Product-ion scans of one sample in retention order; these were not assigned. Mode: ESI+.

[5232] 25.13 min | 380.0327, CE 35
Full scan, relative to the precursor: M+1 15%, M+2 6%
311.924 / 10000

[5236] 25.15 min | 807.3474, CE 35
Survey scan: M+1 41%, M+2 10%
490.200 / 451, 492.320 / 229, 522.218 / 434, 613.239 / 7534, 634.262 / 474, 636.037 / 273, 645.107 / 8511, 652.316 / 827, 666.274 / 422, 684.258 / 1031, 695.224 / 298, 721.171 / 364, 731.407 / 228, 739.320 / 927, 757.211 / 5718, 771.239 / 362, 775.228 / 10000, 789.210 / 3921

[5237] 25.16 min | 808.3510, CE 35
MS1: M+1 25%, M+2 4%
613.214 / 2678, 614.227 / 5552, 645.149 / 3220, 646.161 / 6758, 652.187 / 512, 653.239 / 1091, 667.268 / 378, 684.239 / 681, 685.228 / 1166, 732.354 / 508, 740.292 / 956, 757.357 / 1836, 758.208 / 4619, 772.192 / 371, 775.279 / 3848, 776.243 / 10000, 789.456 / 1321, 790.239 / 2683

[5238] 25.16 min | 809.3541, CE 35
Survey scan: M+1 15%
613.275 / 1085, 614.222 / 2328, 615.195 / 4951, 645.288 / 1431, 646.273 / 2861, 647.189 / 5210, 654.159 / 473, 668.320 / 493, 678.689 / 494, 685.737 / 863, 741.170 / 805, 758.330 / 1162, 759.290 / 3608, 776.029 / 1836, 777.190 / 10000, 780.333 / 955, 790.543 / 601, 791.252 / 3137

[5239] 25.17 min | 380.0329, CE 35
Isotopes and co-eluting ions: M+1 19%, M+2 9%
311.930 / 10000

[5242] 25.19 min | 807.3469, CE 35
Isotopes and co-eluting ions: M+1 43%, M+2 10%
448.212 / 328, 490.196 / 542, 522.248 / 535, 595.232 / 257, 613.251 / 8506, 634.243 / 300, 645.162 / 10000, 652.276 / 825, 666.162 / 394, 684.170 / 1204, 731.300 / 470, 739.294 / 983, 757.231 / 3245, 771.316 / 201, 775.191 / 9912, 789.204 / 2253

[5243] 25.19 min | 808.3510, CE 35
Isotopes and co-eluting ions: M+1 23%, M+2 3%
490.216 / 361, 491.242 / 468, 613.154 / 4219, 614.180 / 5684, 645.159 / 5347, 646.168 / 6636, 652.109 / 595, 653.150 / 626, 684.209 / 872, 685.136 / 812, 739.290 / 316, 740.223 / 536, 757.136 / 1316, 758.302 / 2991, 775.157 / 4229, 776.178 / 10000, 789.208 / 1063, 790.178 / 2120

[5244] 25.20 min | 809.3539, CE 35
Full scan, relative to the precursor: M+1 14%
613.258 / 2218, 614.326 / 3181, 615.233 / 6841, 636.328 / 470, 645.144 / 1375, 646.310 / 3999, 647.270 / 8008, 654.335 / 684, 686.175 / 1060, 741.255 / 911, 758.646 / 489, 759.266 / 3918, 765.380 / 479, 776.579 / 3765, 777.239 / 10000, 780.476 / 1097, 781.606 / 621, 791.105 / 4058

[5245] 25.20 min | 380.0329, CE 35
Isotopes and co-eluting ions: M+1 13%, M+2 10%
311.915 / 10000

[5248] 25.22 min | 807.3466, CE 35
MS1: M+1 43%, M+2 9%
448.179 / 211, 490.263 / 355, 492.089 / 282, 522.161 / 785, 595.363 / 347, 613.171 / 8271, 645.210 / 8594, 652.377 / 604, 666.302 / 214, 684.173 / 1008, 731.156 / 248, 739.139 / 514, 757.158 / 3145, 775.134 / 10000, 789.174 / 1837

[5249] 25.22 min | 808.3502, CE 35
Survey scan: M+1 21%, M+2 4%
449.196 / 390, 461.303 / 258, 491.280 / 363, 523.241 / 391, 613.229 / 1816, 614.203 / 6523, 645.545 / 3540, 646.309 / 8428, 652.077 / 351, 653.252 / 691, 685.228 / 1156, 732.370 / 325, 740.357 / 278, 758.206 / 2991, 772.202 / 284, 776.117 / 10000, 789.721 / 412, 790.376 / 1660

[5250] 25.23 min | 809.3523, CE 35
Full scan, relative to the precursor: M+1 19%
490.225 / 1005, 524.177 / 925, 613.298 / 2142, 614.422 / 3589, 615.244 / 5723, 645.100 / 974, 646.263 / 4036, 647.255 / 9639, 654.122 / 1187, 678.860 / 1947, 686.121 / 1499, 735.527 / 792, 759.211 / 3257, 765.389 / 892, 776.693 / 1984, 777.297 / 10000, 780.428 / 2340, 791.098 / 3833

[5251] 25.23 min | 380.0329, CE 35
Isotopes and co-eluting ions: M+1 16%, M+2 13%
311.893 / 10000

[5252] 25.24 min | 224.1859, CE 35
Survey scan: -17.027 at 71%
178.140 / 420, 183.078 / 1146, 206.251 / 528, 207.144 / 10000, 208.078 / 1180

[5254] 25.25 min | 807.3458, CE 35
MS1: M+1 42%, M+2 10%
448.102 / 260, 490.269 / 592, 492.089 / 274, 522.168 / 641, 608.406 / 226, 612.453 / 252, 613.183 / 7607, 644.575 / 756, 645.223 / 9453, 652.215 / 1087, 666.040 / 457, 684.187 / 959, 731.416 / 369, 739.128 / 451, 757.142 / 4685, 771.062 / 341, 775.133 / 10000, 789.196 / 3306

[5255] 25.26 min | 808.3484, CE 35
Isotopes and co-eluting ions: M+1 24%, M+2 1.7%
448.354 / 400, 491.262 / 407, 523.174 / 438, 596.348 / 312, 613.186 / 1378, 614.197 / 7100, 635.176 / 388, 645.208 / 1654, 646.287 / 7939, 653.234 / 494, 680.434 / 352, 685.123 / 1362, 740.132 / 526, 758.155 / 4370, 772.443 / 300, 776.144 / 10000, 780.271 / 322, 790.194 / 3682

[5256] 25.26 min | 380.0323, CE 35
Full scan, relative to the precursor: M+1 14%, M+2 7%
311.910 / 10000

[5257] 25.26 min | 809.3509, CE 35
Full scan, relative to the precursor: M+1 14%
614.262 / 3525, 615.222 / 7202, 645.438 / 2257, 646.236 / 3708, 647.303 / 6709, 680.436 / 4028, 681.366 / 2043, 735.522 / 2242, 758.452 / 3320, 759.405 / 7012, 765.512 / 3154, 776.300 / 6421, 777.318 / 10000, 780.366 / 5840, 781.611 / 3335, 790.171 / 8682, 791.329 / 5806, 792.411 / 1970

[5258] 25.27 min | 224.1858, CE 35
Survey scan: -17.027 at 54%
183.114 / 1501, 207.103 / 10000, 208.201 / 1702

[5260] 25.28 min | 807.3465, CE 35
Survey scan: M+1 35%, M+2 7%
448.326 / 388, 460.117 / 289, 490.153 / 667, 492.169 / 277, 522.245 / 312, 608.126 / 288, 613.302 / 6440, 634.219 / 368, 645.089 / 6919, 652.286 / 947, 666.207 / 371, 684.180 / 1092, 721.182 / 257, 731.191 / 429, 757.185 / 7246, 775.181 / 10000, 781.286 / 323, 789.265 / 5352

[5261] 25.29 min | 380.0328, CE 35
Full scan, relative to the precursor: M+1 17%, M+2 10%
311.922 / 10000

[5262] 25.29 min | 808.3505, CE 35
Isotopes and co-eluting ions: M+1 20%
613.053 / 1694, 614.320 / 8496, 645.150 / 3459, 646.226 / 7080, 652.292 / 743, 653.151 / 1001, 680.432 / 875, 685.447 / 768, 696.163 / 720, 732.391 / 906, 740.280 / 1027, 758.245 / 10000, 775.723 / 4023, 776.382 / 9067, 780.512 / 3247, 790.200 / 8984, 791.435 / 1393, 792.417 / 829

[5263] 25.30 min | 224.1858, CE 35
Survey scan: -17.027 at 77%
178.045 / 236, 182.996 / 2610, 196.928 / 227, 207.069 / 10000, 208.164 / 1284

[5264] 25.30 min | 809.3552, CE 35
614.023 / 1506, 615.200 / 2389, 646.134 / 1621, 647.136 / 1567, 680.086 / 1300, 698.310 / 2852, 735.349 / 2382, 741.025 / 1261, 758.548 / 1539, 759.392 / 2095, 764.262 / 1256, 765.355 / 1796, 776.551 / 1272, 777.285 / 3796, 780.355 / 9214, 781.463 / 3804, 790.430 / 3589, 791.305 / 10000

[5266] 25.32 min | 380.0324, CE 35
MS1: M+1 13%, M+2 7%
311.961 / 10000

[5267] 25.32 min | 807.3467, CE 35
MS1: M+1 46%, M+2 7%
299.078 / 394, 522.353 / 460, 595.314 / 522, 613.233 / 5527, 634.195 / 428, 645.164 / 7617, 650.130 / 393, 652.049 / 1138, 666.178 / 941, 684.001 / 693, 721.219 / 557, 731.125 / 412, 739.254 / 605, 757.143 / 8013, 771.054 / 732, 774.667 / 1057, 775.272 / 8691, 789.138 / 10000

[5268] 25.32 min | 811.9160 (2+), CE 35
666.069 / 622, 666.907 / 884, 680.567 / 5400, 681.445 / 937, 722.903 / 512, 723.525 / 1018, 736.636 / 3130, 737.439 / 10000, 788.853 / 2272, 789.592 / 640, 794.151 / 1097, 802.611 / 469, 1066.488 / 469, 1067.488 / 552, 1164.630 / 497, 1165.595 / 966, 1166.568 / 1064, 1223.508 / 602

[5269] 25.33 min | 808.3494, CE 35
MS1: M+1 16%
449.044 / 768, 518.422 / 943, 523.270 / 720, 614.131 / 3982, 628.309 / 849, 645.121 / 1824, 646.133 / 6519, 649.319 / 768, 652.099 / 1553, 653.174 / 1219, 680.433 / 1283, 685.399 / 1066, 740.675 / 729, 758.255 / 8159, 776.188 / 10000, 780.433 / 4460, 790.219 / 7681, 791.324 / 2369

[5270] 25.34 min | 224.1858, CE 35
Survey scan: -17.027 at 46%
178.049 / 483, 182.975 / 1740, 207.060 / 10000, 208.148 / 1622

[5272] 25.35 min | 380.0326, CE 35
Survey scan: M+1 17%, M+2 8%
311.949 / 10000

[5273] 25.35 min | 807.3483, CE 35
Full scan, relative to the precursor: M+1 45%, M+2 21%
490.162 / 506, 492.321 / 317, 533.596 / 340, 558.360 / 299, 604.266 / 366, 612.696 / 1050, 613.364 / 4790, 633.848 / 545, 645.205 / 4067, 652.097 / 795, 666.292 / 410, 684.226 / 638, 753.067 / 525, 757.239 / 5439, 771.165 / 969, 774.662 / 1405, 775.272 / 10000, 789.162 / 7656

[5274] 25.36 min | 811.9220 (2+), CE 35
666.228 / 533, 667.004 / 1024, 680.583 / 5425, 681.464 / 846, 722.727 / 355, 723.527 / 1382, 728.140 / 333, 737.136 / 10000, 737.957 / 1802, 788.911 / 2031, 793.729 / 626, 794.419 / 400, 1066.415 / 461, 1067.474 / 480, 1164.596 / 363, 1165.504 / 993, 1166.561 / 1218, 1223.551 / 533

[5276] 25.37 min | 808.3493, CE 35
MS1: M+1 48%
610.167 / 1423, 614.179 / 6099, 628.107 / 1156, 645.417 / 1729, 646.305 / 5522, 662.220 / 1598, 680.484 / 1462, 726.788 / 1135, 736.542 / 1379, 754.191 / 2014, 758.175 / 9180, 772.290 / 1310, 774.380 / 1628, 775.783 / 3352, 776.387 / 7856, 780.360 / 9478, 790.137 / 10000, 791.298 / 3569

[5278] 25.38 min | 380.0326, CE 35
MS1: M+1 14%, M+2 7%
311.916 / 10000

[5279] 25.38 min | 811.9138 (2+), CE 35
666.502 / 681, 667.117 / 1064, 680.196 / 2195, 680.956 / 5015, 723.552 / 1606, 728.748 / 519, 736.790 / 5308, 737.525 / 10000, 788.934 / 3000, 793.693 / 548, 794.435 / 970, 1066.519 / 660, 1067.488 / 602, 1164.423 / 519, 1165.468 / 1202, 1166.476 / 1736, 1222.578 / 561, 1223.593 / 843

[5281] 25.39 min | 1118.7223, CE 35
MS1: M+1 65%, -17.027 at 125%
581.687 / 3459, 601.703 / 4221, 613.494 / 1404, 624.395 / 3435, 645.489 / 3438, 647.422 / 3845, 680.423 / 4329, 759.503 / 3926, 774.124 / 10000, 793.423 / 7358, 794.425 / 2869, 894.525 / 2097, 900.102 / 6924, 956.385 / 9722, 989.380 / 7690, 1015.471 / 2311, 1075.287 / 2124, 1100.077 / 1532

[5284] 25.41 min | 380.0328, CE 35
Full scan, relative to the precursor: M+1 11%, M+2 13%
311.908 / 10000

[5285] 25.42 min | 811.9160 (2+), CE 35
666.752 / 1333, 680.165 / 2330, 681.007 / 4612, 723.257 / 922, 728.557 / 550, 736.644 / 3459, 737.443 / 10000, 738.478 / 551, 788.866 / 1626, 789.498 / 456, 793.764 / 925, 794.504 / 1016, 1066.456 / 459, 1067.521 / 344, 1165.485 / 826, 1166.525 / 1277, 1167.511 / 313, 1223.598 / 489

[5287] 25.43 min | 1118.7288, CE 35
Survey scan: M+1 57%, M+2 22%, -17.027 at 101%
656.876 / 877, 782.291 / 1013, 794.322 / 661, 809.323 / 1064, 911.866 / 467, 930.409 / 1495, 938.099 / 4524, 956.023 / 5547, 956.651 / 1334, 1028.143 / 1915, 1038.583 / 1233, 1064.227 / 1110, 1068.587 / 1512, 1080.135 / 398, 1100.415 / 10000

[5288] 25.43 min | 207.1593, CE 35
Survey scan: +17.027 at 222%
89.062 / 2793, 133.111 / 5835, 145.042 / 3633, 151.142 / 10000, 189.074 / 460

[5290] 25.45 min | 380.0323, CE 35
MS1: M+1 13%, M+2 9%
311.951 / 10000

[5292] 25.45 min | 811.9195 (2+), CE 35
666.209 / 676, 666.965 / 597, 680.200 / 1622, 680.962 / 3467, 723.188 / 1111, 728.665 / 558, 736.669 / 2461, 737.495 / 10000, 788.812 / 1515, 789.592 / 629, 794.142 / 889, 1066.430 / 413, 1067.507 / 455, 1164.557 / 438, 1165.562 / 779, 1166.540 / 1593, 1222.650 / 490, 1223.586 / 628

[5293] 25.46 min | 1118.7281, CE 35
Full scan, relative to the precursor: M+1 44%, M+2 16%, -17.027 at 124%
430.263 / 7666, 562.086 / 8794, 647.253 / 3879, 653.941 / 1299, 728.979 / 1377, 770.118 / 2893, 776.483 / 4185, 795.563 / 1656, 816.448 / 6387, 942.206 / 3616, 956.700 / 1038, 1022.723 / 2423, 1036.595 / 10000, 1074.603 / 5234, 1086.410 / 7158, 1099.981 / 3096

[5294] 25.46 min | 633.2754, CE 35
192.106 / 2363, 349.304 / 1760, 373.044 / 2262, 375.156 / 3469, 399.198 / 2109, 427.175 / 1703, 463.868 / 2332, 465.440 / 2244, 471.098 / 2822, 473.503 / 1810, 512.906 / 1824, 547.285 / 5781, 589.193 / 10000, 595.133 / 1774, 597.102 / 2339, 614.006 / 2937, 615.054 / 5034, 618.358 / 5190

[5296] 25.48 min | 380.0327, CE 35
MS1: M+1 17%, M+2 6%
311.957 / 10000

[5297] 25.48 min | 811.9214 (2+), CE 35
666.629 / 1236, 680.196 / 1976, 680.929 / 4158, 723.224 / 1268, 728.559 / 486, 737.150 / 10000, 737.987 / 2212, 788.843 / 1637, 789.575 / 534, 793.754 / 611, 794.525 / 1144, 1066.443 / 451, 1067.485 / 383, 1164.402 / 499, 1165.475 / 1035, 1166.529 / 1172, 1167.568 / 323, 1223.561 / 363

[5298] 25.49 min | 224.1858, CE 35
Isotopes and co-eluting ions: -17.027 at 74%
159.878 / 211, 178.193 / 756, 183.132 / 594, 189.094 / 211, 197.082 / 275, 207.161 / 10000, 208.219 / 1417

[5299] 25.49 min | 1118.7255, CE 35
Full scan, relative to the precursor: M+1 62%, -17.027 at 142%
455.188 / 1404, 658.217 / 1128, 677.462 / 1126, 744.209 / 3606, 794.371 / 1179, 820.163 / 1182, 926.308 / 4307, 938.832 / 1318, 956.335 / 10000, 1069.317 / 7163, 1082.230 / 770, 1083.460 / 1691

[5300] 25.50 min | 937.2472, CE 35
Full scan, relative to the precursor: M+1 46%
297.294 / 1190, 315.181 / 853, 405.271 / 1003, 473.046 / 901, 491.147 / 1888, 509.092 / 2335, 526.988 / 1658, 593.135 / 2220, 604.951 / 2246, 611.067 / 10000, 629.005 / 6289, 647.108 / 7769, 664.991 / 7222, 756.304 / 1660, 774.334 / 2651, 883.086 / 879, 900.830 / 2974, 918.621 / 2773

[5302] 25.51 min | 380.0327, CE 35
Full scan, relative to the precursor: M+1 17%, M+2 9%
311.962 / 10000

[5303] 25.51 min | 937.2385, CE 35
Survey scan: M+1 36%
351.071 / 1324, 381.261 / 1686, 491.109 / 2717, 509.211 / 2629, 574.979 / 1461, 593.124 / 5698, 611.107 / 10000, 612.339 / 2172, 628.970 / 9214, 647.057 / 8652, 664.879 / 9966, 773.853 / 1428, 774.514 / 1752, 865.045 / 2812, 882.982 / 1772, 900.878 / 7202, 918.263 / 1495, 919.101 / 1770

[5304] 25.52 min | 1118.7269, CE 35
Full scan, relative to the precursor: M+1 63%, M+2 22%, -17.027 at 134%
453.363 / 697, 587.393 / 1178, 689.501 / 925, 702.135 / 239, 764.427 / 1174, 769.363 / 300, 795.538 / 597, 835.766 / 1205, 884.411 / 270, 888.066 / 1318, 920.160 / 1004, 956.264 / 2059, 1012.310 / 496, 1086.335 / 10000

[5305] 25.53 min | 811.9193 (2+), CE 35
666.171 / 671, 666.866 / 798, 680.248 / 2073, 680.956 / 4038, 723.526 / 1259, 736.697 / 3213, 737.425 / 10000, 788.868 / 1843, 789.539 / 585, 793.821 / 482, 794.471 / 684, 802.650 / 651, 1066.509 / 480, 1067.457 / 520, 1165.516 / 963, 1166.528 / 1337, 1222.556 / 506, 1223.498 / 652

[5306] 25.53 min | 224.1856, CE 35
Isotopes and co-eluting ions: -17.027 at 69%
153.087 / 206, 154.017 / 261, 160.830 / 395, 178.214 / 450, 183.053 / 2231, 189.067 / 226, 197.166 / 267, 207.070 / 10000, 208.101 / 2576

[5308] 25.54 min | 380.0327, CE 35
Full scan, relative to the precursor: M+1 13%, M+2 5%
311.912 / 10000

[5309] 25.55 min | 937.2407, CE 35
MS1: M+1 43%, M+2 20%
381.186 / 2429, 405.126 / 1819, 447.024 / 1384, 473.063 / 1257, 491.144 / 3123, 509.265 / 3184, 574.936 / 1564, 593.182 / 3655, 611.120 / 6567, 629.143 / 10000, 647.141 / 6753, 664.962 / 9346, 774.115 / 942, 865.125 / 1615, 882.903 / 2578, 900.904 / 2605, 918.190 / 892, 918.922 / 1500

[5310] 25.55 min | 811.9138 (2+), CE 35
666.690 / 975, 680.599 / 4678, 681.376 / 1092, 722.733 / 517, 723.502 / 1036, 728.336 / 634, 736.670 / 2798, 737.442 / 10000, 789.026 / 2610, 793.815 / 623, 794.591 / 773, 995.455 / 444, 1066.490 / 503, 1164.474 / 557, 1165.545 / 1342, 1166.507 / 1313, 1222.648 / 492, 1223.523 / 654

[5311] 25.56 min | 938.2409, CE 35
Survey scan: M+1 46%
315.051 / 2668, 362.929 / 2673, 491.343 / 3999, 492.061 / 2632, 594.181 / 4968, 611.151 / 4834, 612.153 / 7988, 628.935 / 3103, 629.906 / 9077, 630.507 / 3174, 647.169 / 4370, 648.002 / 6406, 664.908 / 10000, 665.961 / 8042, 884.104 / 4939, 901.666 / 8579, 906.154 / 7354, 920.193 / 5835

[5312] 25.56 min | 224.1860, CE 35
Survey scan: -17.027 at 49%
168.037 / 370, 178.113 / 726, 182.969 / 2771, 196.217 / 378, 196.980 / 427, 207.081 / 10000, 208.118 / 3623, 210.150 / 271, 215.025 / 205

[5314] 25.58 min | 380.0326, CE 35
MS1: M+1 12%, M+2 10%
311.924 / 10000

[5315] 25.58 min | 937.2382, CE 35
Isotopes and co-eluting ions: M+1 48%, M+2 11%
315.134 / 1175, 339.041 / 891, 363.064 / 834, 405.129 / 966, 490.989 / 2467, 509.028 / 1433, 575.039 / 840, 593.120 / 2622, 611.065 / 8501, 623.010 / 1129, 629.008 / 7305, 647.119 / 6001, 665.014 / 10000, 774.173 / 1157, 865.101 / 1049, 882.899 / 1870, 901.127 / 1221, 918.791 / 1437

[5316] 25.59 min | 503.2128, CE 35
159.085 / 340, 173.196 / 218, 181.156 / 839, 191.214 / 714, 219.144 / 433, 237.226 / 10000, 255.132 / 4587, 467.175 / 338, 484.681 / 649, 485.315 / 1348

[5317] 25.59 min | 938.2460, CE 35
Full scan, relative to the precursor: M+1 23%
381.661 / 3411, 510.071 / 2104, 576.407 / 3433, 592.683 / 2152, 611.055 / 3650, 612.083 / 8433, 629.163 / 8037, 630.122 / 10000, 648.073 / 8096, 664.826 / 6934, 665.942 / 9316, 758.117 / 3765, 775.258 / 3108, 854.953 / 4143, 865.909 / 3589, 901.881 / 4167, 906.115 / 5981, 919.595 / 5835

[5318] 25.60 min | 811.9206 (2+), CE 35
665.921 / 561, 666.737 / 1705, 680.153 / 2556, 680.941 / 4082, 723.350 / 1561, 728.679 / 979, 736.785 / 4817, 737.486 / 10000, 738.424 / 581, 788.877 / 2369, 789.573 / 686, 794.108 / 1608, 1067.534 / 536, 1164.515 / 605, 1165.535 / 1027, 1166.549 / 1495, 1222.547 / 712, 1223.586 / 704

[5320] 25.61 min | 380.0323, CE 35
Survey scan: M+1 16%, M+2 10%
311.911 / 10000

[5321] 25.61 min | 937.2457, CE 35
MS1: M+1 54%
315.192 / 1133, 381.266 / 1659, 490.957 / 1143, 509.095 / 2539, 527.038 / 934, 587.086 / 1014, 593.087 / 3525, 604.885 / 923, 611.167 / 6792, 623.003 / 822, 628.994 / 6738, 647.127 / 3184, 664.962 / 10000, 774.224 / 1227, 825.879 / 1032, 883.179 / 1782, 900.667 / 1241, 919.022 / 812

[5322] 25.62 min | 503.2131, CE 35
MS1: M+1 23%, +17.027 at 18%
181.158 / 851, 191.083 / 862, 219.147 / 551, 237.175 / 10000, 255.020 / 5493, 329.378 / 300, 338.361 / 542, 436.759 / 270, 467.240 / 586, 484.973 / 1832

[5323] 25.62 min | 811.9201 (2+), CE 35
666.121 / 578, 666.968 / 1331, 680.159 / 2231, 680.980 / 4871, 722.977 / 878, 723.661 / 1364, 728.390 / 537, 736.880 / 5244, 737.669 / 10000, 789.013 / 2407, 793.810 / 788, 794.606 / 758, 1066.546 / 583, 1067.581 / 639, 1164.503 / 575, 1165.560 / 1251, 1166.547 / 1819, 1223.459 / 547

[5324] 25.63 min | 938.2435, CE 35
362.954 / 3359, 509.990 / 2073, 527.094 / 2335, 594.430 / 2129, 610.844 / 2094, 612.132 / 10000, 630.162 / 6738, 647.771 / 6587, 665.089 / 2024, 666.077 / 6860, 758.255 / 3076, 776.355 / 2803, 826.333 / 5947, 854.954 / 4297, 856.724 / 1755, 901.378 / 2341, 902.189 / 2284, 906.370 / 5557

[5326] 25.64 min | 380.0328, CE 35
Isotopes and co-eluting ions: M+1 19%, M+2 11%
311.921 / 10000

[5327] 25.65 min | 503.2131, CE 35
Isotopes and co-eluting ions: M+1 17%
159.127 / 294, 179.218 / 203, 181.153 / 580, 191.183 / 695, 219.251 / 495, 237.228 / 10000, 255.123 / 5234, 308.103 / 627, 308.721 / 546, 329.370 / 1254, 338.326 / 1842, 436.765 / 539, 467.144 / 518, 485.158 / 1536

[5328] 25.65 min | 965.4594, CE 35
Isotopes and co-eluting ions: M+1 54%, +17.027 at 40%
488.035 / 1664, 530.318 / 1170, 640.609 / 1899, 642.679 / 1228, 685.441 / 2183, 725.694 / 1103, 785.276 / 2480, 791.304 / 2776, 803.249 / 6382, 886.486 / 1521, 887.102 / 2510, 887.820 / 1177, 907.657 / 1141, 911.275 / 3008, 921.332 / 2783, 929.500 / 1173, 933.103 / 919, 947.408 / 10000

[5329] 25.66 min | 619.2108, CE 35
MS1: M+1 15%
179.050 / 681, 273.295 / 597, 293.275 / 568, 308.227 / 10000, 309.117 / 4771, 312.237 / 702, 351.378 / 525, 381.130 / 544, 406.977 / 619, 422.994 / 684, 431.176 / 390, 453.403 / 383, 456.853 / 1838, 472.442 / 598, 486.966 / 430, 583.001 / 609, 600.444 / 1586, 601.340 / 1501

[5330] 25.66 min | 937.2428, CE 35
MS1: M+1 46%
315.142 / 1967, 467.164 / 2040, 472.998 / 2593, 509.159 / 1682, 593.205 / 1954, 610.988 / 7881, 612.312 / 1752, 629.028 / 7690, 646.946 / 7358, 665.018 / 10000, 769.737 / 2185, 774.139 / 5942, 775.382 / 1736, 825.796 / 1694, 854.682 / 5352, 892.714 / 1847, 918.517 / 4377, 919.410 / 1664

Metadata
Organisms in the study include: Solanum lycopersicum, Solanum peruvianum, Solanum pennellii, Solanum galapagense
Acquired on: LTQ-FT (Thermo Fisher Scientific)
Run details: tissue: fruit; organism: Solanum pimpinellifolium; cultivar: LA1589
Project: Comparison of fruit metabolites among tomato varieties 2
